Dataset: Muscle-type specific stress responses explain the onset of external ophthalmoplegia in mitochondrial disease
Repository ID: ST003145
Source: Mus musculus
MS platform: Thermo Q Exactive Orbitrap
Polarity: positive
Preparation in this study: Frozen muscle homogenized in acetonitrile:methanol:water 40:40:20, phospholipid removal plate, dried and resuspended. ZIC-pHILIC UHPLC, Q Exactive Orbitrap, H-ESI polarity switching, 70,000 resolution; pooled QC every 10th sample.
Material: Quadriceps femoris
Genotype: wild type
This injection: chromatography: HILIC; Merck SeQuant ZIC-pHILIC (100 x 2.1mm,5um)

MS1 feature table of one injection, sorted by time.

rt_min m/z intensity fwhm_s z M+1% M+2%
10.77 429.201 4.2e5 8 - - -
10.77 74.024 3.7e5 9 - - -
10.77 112.051 3.6e5 10 - - -
10.77 201.087 3.5e5 9 - - -
10.77 360.061 3.4e5 10 - - -
10.77 275.135 2.6e5 10 - - -
10.77 152.049 2.5e5 10 - - -
10.77 213.094 1.6e5 27 - - -
10.79 245.061 1.2e6 12 2 23 -
10.79 387.191 4.1e5 12 - - -
10.79 264.039 3.8e5 9 - - -
10.79 159.069 3.3e5 7 - - -
10.79 393.209 3.3e5 7 - - -
10.79 560.079 3.2e5 9 - - -
10.79 136.062 2.6e5 35 - - -
10.79 380.123 2.6e5 12 - - -
10.79 232.093 2.5e5 14 - - -
10.79 198.185 1.9e5 20 - - -
10.79 116.107 1.9e5 31 - - -
10.79 176.119 1.8e5 8 - - -
10.79 159.083 1.5e5 10 - - -
10.81 224.128 2.1e6 35 - - -
10.81 343.165 1.3e6 5 - - -
10.81 204.123 1.3e6 5 - - -
10.81 258.110 1.2e6 5 - - -
10.81 87.079 7.9e5 8 - - -
10.81 128.018 7.4e5 6 - - -
10.81 143.049 5.7e5 7 - - -
10.81 72.056 5.7e5 6 - - -
10.81 229.155 5.2e5 6 - - -
10.81 121.069 4.7e5 5 - - -
10.81 212.104 4.0e5 15 - - -
10.81 202.180 3.9e5 22 - - -
10.81 120.066 3.8e5 34 - - -
10.81 69.045 3.2e5 35 - - -
10.81 219.111 2.8e5 9 - - -
10.81 115.050 2.5e5 9 - - -
10.81 164.067 2.4e5 30 - - -
10.81 139.018 2.3e5 23 - - -
10.83 351.199 1.4e6 8 1 13 -
